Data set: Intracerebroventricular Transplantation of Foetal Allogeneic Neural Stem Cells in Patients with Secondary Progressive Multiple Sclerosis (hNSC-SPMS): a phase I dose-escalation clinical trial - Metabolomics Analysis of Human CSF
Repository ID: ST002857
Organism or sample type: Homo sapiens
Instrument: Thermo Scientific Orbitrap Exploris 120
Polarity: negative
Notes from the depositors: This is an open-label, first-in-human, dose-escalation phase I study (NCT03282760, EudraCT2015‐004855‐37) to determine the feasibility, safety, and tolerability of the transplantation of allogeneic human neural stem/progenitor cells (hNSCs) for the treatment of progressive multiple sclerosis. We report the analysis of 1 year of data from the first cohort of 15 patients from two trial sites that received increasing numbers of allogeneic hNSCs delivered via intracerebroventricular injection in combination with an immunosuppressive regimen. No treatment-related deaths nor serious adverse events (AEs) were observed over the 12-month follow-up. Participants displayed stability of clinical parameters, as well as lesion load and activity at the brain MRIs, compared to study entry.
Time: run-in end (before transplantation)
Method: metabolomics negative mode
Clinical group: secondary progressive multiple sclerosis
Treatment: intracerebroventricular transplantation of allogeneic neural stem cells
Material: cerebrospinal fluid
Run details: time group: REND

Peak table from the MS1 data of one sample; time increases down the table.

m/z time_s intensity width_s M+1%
375.0246 149 3.1e5 2 33
463.1130 149 2.3e5 1 -
379.0504 149 1.2e5 1 -
114.9362 149 1.1e5 5 -
66.0098 149 1.1e5 6 -
776.2021 149 9.1e4 2 70
467.1233 149 7.9e4 5 -
143.0715 149 7.4e4 2 -
226.0109 149 6.7e4 2 -
271.2278 150 2.9e5 2 -
275.0364 150 2.0e5 5 -
269.2123 150 1.6e5 1 -
426.1876 150 1.2e5 4 -
561.0642 150 6.9e4 1 -
588.3417 150 1.7e5 4 -
614.3582 150 1.6e5 6 -
161.9136 150 1.5e5 4 -
256.2364 150 1.2e5 6 -
351.0522 150 1.0e5 6 -
171.1391 150 1.0e5 6 -
365.0882 150 8.3e4 3 -
393.2961 150 7.7e4 5 -
146.0347 150 7.6e4 5 -
451.2913 150 7.1e4 3 -
156.9909 150 6.3e4 4 -
493.0696 150 5.2e5 1 30
510.0598 150 4.4e5 1 43
445.0847 150 4.1e5 3 27
306.2014 150 3.3e5 7 -
487.0339 150 2.6e5 2 -
367.2154 150 2.6e5 6 -
451.0572 150 1.9e5 2 -
613.0757 150 1.5e5 2 -
671.1183 150 1.0e5 4 -
535.4127 150 1.0e5 4 -
649.0521 150 1.0e5 1 -
171.8319 150 8.6e4 5 -
155.8742 150 8.5e4 3 -
313.1645 150 7.9e4 5 -
401.1406 150 7.0e4 5 -
277.0333 150 6.7e4 5 -
157.0870 150 6.2e4 3 -
645.1304 151 1.3e6 3 45
391.3149 151 1.1e6 6 11
523.0621 151 9.1e5 1 -
357.0138 151 7.4e5 3 21
559.0387 151 6.4e5 1 50
343.1710 151 4.3e5 7 -
579.1248 151 2.6e5 3 49
723.1081 151 2.3e5 1 55
537.1140 151 1.3e5 2 -
527.2536 151 1.2e5 5 -
806.1042 151 9.6e4 4 -
403.3246 151 8.5e4 4 -
255.0878 151 7.9e4 2 -
509.0277 151 7.8e4 3 -
479.3561 151 7.4e4 4 -
450.2970 151 7.1e4 5 -
147.0187 151 7.0e4 4 -
569.3288 151 6.3e4 5 -
366.2686 151 7.0e5 6 -
259.1191 151 2.5e5 1 -
385.1461 151 2.4e5 1 -
672.1493 151 1.7e5 2 60
121.0296 151 1.0e5 4 -
590.3381 151 8.5e4 5 -
709.0557 151 6.5e4 1 -
263.2017 151 7.5e5 1 -
555.4815 151 7.1e5 1 34
307.1891 151 2.4e5 1 -
226.0073 151 2.3e5 3 -
593.4972 151 2.0e5 1 -
633.4586 151 1.9e5 1 -
94.9251 151 1.2e5 4 -
699.5784 151 1.1e5 1 -
160.9375 151 6.6e4 2 -
597.0812 151 4.4e5 2 45
633.0575 151 2.7e5 1 50
573.0909 151 2.0e5 2 -
705.0971 151 1.7e5 2 -
575.0878 151 1.3e5 2 31
707.0949 151 1.1e5 3 -
600.1103 151 6.8e4 2 -
367.2618 152 1.4e6 6 20
341.1740 152 1.1e6 7 -
366.2227 152 4.7e5 7 17
283.2643 152 3.9e5 7 -
669.1205 152 2.7e5 3 52
306.1968 152 2.0e5 4 -
329.2883 152 1.4e5 6 -
943.1840 152 9.7e4 5 -
201.9061 152 9.6e4 5 -
485.2710 152 8.1e4 4 -
427.1823 152 7.2e4 4 -
241.0720 152 6.8e4 3 -
809.0439 152 6.5e4 2 -
344.1746 152 6.4e4 1 -
571.1119 152 6.1e4 4 -
156.9123 152 1.3e5 6 -
347.2439 152 8.2e5 1 -
536.3808 152 2.9e5 6 -
240.0772 152 8.3e4 2 -
201.9574 152 6.5e4 2 -
449.0435 152 1.3e6 1 26
659.0815 152 8.5e5 1 52
575.0702 152 7.4e5 1 38
662.0561 152 6.7e5 1 53
557.0596 152 5.6e5 1 45
602.0891 152 3.3e5 1 43
716.9960 152 1.9e5 1 -
509.0102 152 1.8e5 1 -
645.0659 152 1.7e5 1 -
526.2027 152 8.2e4 6 -
227.2017 152 7.9e4 5 -
539.0937 152 6.7e4 1 -
213.1860 153 1.2e6 1 12
567.0883 153 4.0e5 1 -
543.4816 153 3.3e5 1 36
393.1046 153 8.5e4 2 -
194.9058 153 7.8e4 3 -
575.1745 153 2.5e5 1 40
143.0714 153 9.1e4 2 -
115.0401 153 9.1e4 5 -
687.5782 153 8.9e4 1 -
489.2686 153 6.8e4 2 -
510.0597 153 8.5e5 2 26
487.0341 153 6.1e5 1 -
650.0893 153 5.0e5 1 -
659.0273 153 3.4e5 2 -
785.0534 153 2.1e5 1 68
595.1018 153 2.1e5 2 -
732.0671 153 1.6e5 1 -
490.0699 153 1.5e5 1 -
180.0336 153 1.4e5 5 -
596.1025 153 1.4e5 2 -
661.0249 153 1.2e5 2 -
372.2939 153 1.1e5 5 -
537.0958 153 8.6e4 1 -
377.2990 153 7.8e4 5 -
226.0072 154 3.6e5 2 -
227.0046 154 2.2e5 2 -
549.2894 154 1.2e5 1 -
678.5525 154 7.0e4 5 -
391.0195 154 1.1e6 1 20
553.1091 154 9.6e5 1 33
112.9880 154 7.5e5 24 -
671.0998 154 5.5e5 3 -
671.0450 154 4.2e5 1 -
115.0037 154 2.1e5 4 -
725.0867 154 1.1e6 1 52
91.0211 154 1.0e6 1 -
600.0607 154 9.5e5 1 -
226.0616 154 9.3e5 2 -
150.0091 154 8.8e5 2 -
321.0626 154 7.7e5 2 -
601.0569 154 7.6e5 1 55
300.0258 154 6.1e5 2 -
359.0474 154 4.4e5 2 -
701.5942 154 3.7e5 3 -
301.0232 154 3.6e5 1 -
433.0665 154 3.5e5 1 -
242.0383 154 3.4e5 1 -
369.1408 154 3.2e5 2 -
454.2746 154 2.5e5 3 -
87.0088 154 2.2e5 14 -
135.8948 154 1.8e5 3 -
227.0219 155 7.0e5 1 -
151.0065 155 6.4e5 1 -
74.9908 155 6.1e5 1 -
285.0653 155 6.0e5 2 -
136.8632 155 5.5e5 4 -
211.0464 155 5.3e5 2 -
929.1324 155 5.3e5 6 59
74.9900 155 4.9e5 2 -
611.3835 155 3.2e5 2 -
408.2680 155 2.8e5 2 -
512.3617 155 2.7e5 3 -
103.0401 155 2.5e5 2 -
585.5283 155 2.5e5 3 -
617.4824 155 2.4e5 3 -
673.0973 155 2.2e5 3 -
160.0378 155 2.0e5 3 -
265.1479 155 5.9e5 13 -
297.2436 155 4.3e5 2 -
374.0447 155 3.0e5 2 -
677.5494 155 2.1e5 3 -
869.1657 155 1.4e6 2 66
896.1845 155 4.2e5 2 48
441.2629 155 3.6e5 2 -
446.2422 155 2.0e5 3 -
326.1877 155 1.9e5 5 -
433.0120 155 1.7e5 3 -
213.1861 155 1.3e6 1 -
65.0145 155 8.0e5 2 -
595.1019 155 5.9e5 1 -
368.2655 155 2.7e5 11 -
340.2033 155 1.8e5 2 -
536.3810 156 2.1e5 2 -
118.9183 156 1.3e5 8 -
367.2154 156 9.6e4 3 -
158.8709 156 9.0e4 3 -
166.9937 156 2.3e5 5 -
167.8367 156 2.0e5 3 -
614.3582 156 1.3e5 1 -
609.1534 156 9.5e4 1 -
946.1827 156 8.8e4 2 -
953.1775 156 7.2e4 4 -
351.2028 156 2.2e5 2 -
343.1709 156 1.6e5 2 -
709.0562 156 1.3e5 1 -
646.1315 156 9.1e4 2 -
307.1945 156 7.7e4 2 -
445.0847 157 1.0e6 1 24
513.0877 157 4.2e5 1 31
537.1321 157 3.6e5 1 28
387.0608 157 2.4e5 1 -
425.0710 157 2.3e5 5 -
477.1109 157 1.6e5 1 -
349.0551 157 1.4e5 11 -
934.1277 157 8.6e4 4 -
194.9058 157 6.1e4 1 -
655.4216 157 4.0e5 1 36
659.0272 157 1.8e5 1 -
785.0537 157 1.2e5 2 69
256.8463 157 7.7e4 1 -
573.0909 157 1.3e6 1 34
647.1099 157 1.1e6 1 41
372.0647 157 9.9e5 1 -
591.0826 157 9.8e5 2 36
373.0627 157 7.4e5 1 -
389.0766 157 6.8e5 1 22
357.0137 157 5.3e5 2 -
298.0463 157 4.8e5 1 -
600.1099 157 3.8e5 2 35
674.1284 157 3.7e5 1 -
804.1069 157 3.2e5 5 -
167.0201 157 2.8e5 1 -
524.0801 157 2.4e5 2 45
315.0579 157 2.2e5 1 -
507.0854 157 2.1e5 1 -
375.0246 157 1.6e5 4 -
577.0850 157 1.2e5 3 -
671.0448 157 1.0e5 2 -
359.0109 157 9.8e4 3 -
223.7983 157 9.5e4 5 -
306.2011 157 9.5e4 3 -
535.4130 157 9.3e4 5 -
426.1874 157 9.2e4 1 -
353.2002 157 7.8e4 4 -
932.1309 157 2.7e5 7 -
277.2174 157 1.7e5 1 -
424.0737 157 1.4e5 2 -
723.1076 157 1.1e5 1 -
351.0522 157 8.7e4 5 -
377.0037 158 1.5e5 2 -
467.1233 158 1.2e5 2 -
649.0890 158 1.4e6 1 46
725.0871 158 1.3e6 1 60
616.1048 158 6.2e5 2 41
803.1069 158 4.9e5 5 -
449.0436 158 4.2e5 2 31
391.0195 158 4.0e5 2 41
676.1078 158 4.0e5 1 45
553.1090 158 3.0e5 2 39
752.1061 158 2.7e5 1 -
673.0979 158 2.6e5 1 -
805.1050 158 2.3e5 6 53
327.2331 158 2.1e5 1 -
581.1040 158 1.8e5 2 -
93.0206 158 1.6e5 4 -
433.0122 158 1.3e5 2 -
451.0226 158 1.2e5 1 -
827.1412 158 8.1e4 3 -
545.0621 158 7.9e4 1 -
459.3329 158 7.0e4 2 -
114.9493 158 6.8e4 4 -
893.1560 158 1.1e6 7 85
789.1446 158 7.7e5 4 60
671.2678 158 5.4e5 1 39
931.1310 158 4.6e5 6 -
861.0746 158 3.9e5 4 -
753.2265 158 3.6e5 1 -
649.0526 158 3.2e5 2 -
595.1016 158 3.1e5 2 57
681.2964 158 2.6e5 1 -
698.2866 158 2.6e5 1 -
613.0758 158 2.5e5 3 53
897.1533 158 2.5e5 6 -
651.0499 158 1.9e5 1 38
826.1430 158 7.5e4 5 -
205.1598 158 6.4e4 3 -
720.1496 158 1.3e5 5 -
576.0882 159 2.7e5 3 -
537.1144 159 1.5e5 2 -
127.8973 159 1.2e5 6 -
569.4969 159 2.5e5 1 -
786.1447 159 9.3e4 4 52
316.0749 159 8.7e4 2 -
958.1500 159 8.3e4 4 -
539.3264 159 6.6e4 7 -
647.1097 159 1.0e6 1 50
417.3406 159 6.2e5 18 23
674.1285 159 4.4e5 1 57
809.1327 159 4.3e5 5 48
896.1547 159 4.3e5 7 -
862.0755 159 3.5e5 4 68
315.0578 159 3.0e5 2 -
749.1331 159 1.8e5 4 -
820.1370 159 1.4e5 2 -
650.0533 159 1.2e5 2 -
819.1365 159 1.2e5 1 -
898.1522 159 1.1e5 5 42
138.8602 159 1.1e5 6 -
298.0510 159 1.0e5 2 -
731.0851 159 9.2e4 1 -
635.0554 159 7.9e4 2 -
669.2988 159 6.9e4 4 -
537.1322 159 4.7e5 1 35
449.2944 159 1.7e5 9 -
93.0207 159 1.7e5 4 -
377.2903 159 1.6e5 4 -
730.0838 159 1.2e5 4 -
594.3754 159 1.0e5 9 -
403.3247 159 8.5e4 6 -
809.0439 159 7.6e4 3 -
377.2995 159 7.4e4 4 -
256.8464 159 7.1e4 2 -
725.0871 160 1.1e6 2 54
375.2754 160 5.8e5 1 -
752.1059 160 2.5e5 1 -
447.0816 160 1.0e5 1 -
722.1470 160 9.9e4 5 -
807.0452 160 8.4e4 1 -
80.9168 160 4.3e5 2 -
513.0877 160 4.0e5 1 -
388.0596 160 3.4e5 1 -
515.0844 160 2.4e5 1 -
389.0577 160 2.4e5 1 -
477.1110 160 2.3e5 1 -
351.2306 160 2.1e5 1 -
157.1234 160 1.1e5 11 -
463.3277 160 2.6e5 1 -
387.2753 160 9.4e4 4 -
669.1203 160 9.2e4 4 -
160.9373 160 6.9e4 5 -
275.0544 161 3.1e5 9 -
749.0772 161 3.0e5 1 38
753.1047 161 2.3e5 2 -
469.2825 161 2.0e5 2 -
655.0683 161 1.3e5 6 -
581.0496 161 1.2e5 2 -
392.3172 161 1.2e5 5 -
256.2364 161 1.1e5 9 -
179.0350 161 1.1e5 2 -
117.0557 161 8.7e4 4 -
255.0878 161 8.1e4 8 -
359.0473 161 6.9e4 2 -
374.1169 161 1.1e6 2 19
299.0988 161 5.7e5 2 -
659.0272 161 5.3e5 2 54
299.0809 161 5.3e5 2 -
116.9724 161 4.9e5 2 -
118.9328 161 4.9e5 3 -
521.1372 161 4.5e5 2 46
593.1770 161 4.3e5 1 -
127.0013 161 4.2e5 2 -
88.0040 161 3.9e5 5 -
94.9807 161 3.7e5 2 -
358.1037 161 3.5e5 2 -
317.0371 161 3.4e5 1 -
143.9915 161 3.2e5 1 -
103.0401 161 3.2e5 2 -
785.0533 161 3.0e5 2 59
119.9470 161 2.8e5 1 -
408.9977 161 2.4e5 1 -
165.0194 161 2.3e5 2 -
129.0557 161 2.3e5 4 -
410.9953 161 2.3e5 1 -
149.0608 161 2.2e5 1 -
130.9573 161 2.2e5 1 -
163.0401 161 2.2e5 2 -
825.1421 161 1.8e5 2 -
171.1027 161 1.8e5 2 -
146.9659 161 1.7e5 1 -
156.9909 161 1.7e5 2 -
112.9993 161 1.6e5 2 -
323.1896 161 1.5e5 1 -
467.1234 161 1.5e5 3 -
449.0975 161 1.4e5 1 -
114.0197 161 1.4e5 2 -
535.4025 161 1.4e5 3 -
221.0669 161 1.4e5 1 -
611.3291 161 1.3e5 3 -
282.0698 161 1.3e5 1 -
89.0421 161 1.2e5 1 -
121.9441 161 1.1e5 1 -
433.3169 161 1.1e5 1 -
136.9912 161 1.1e5 2 -
172.9579 161 9.9e4 2 -
179.0561 161 9.7e4 2 -
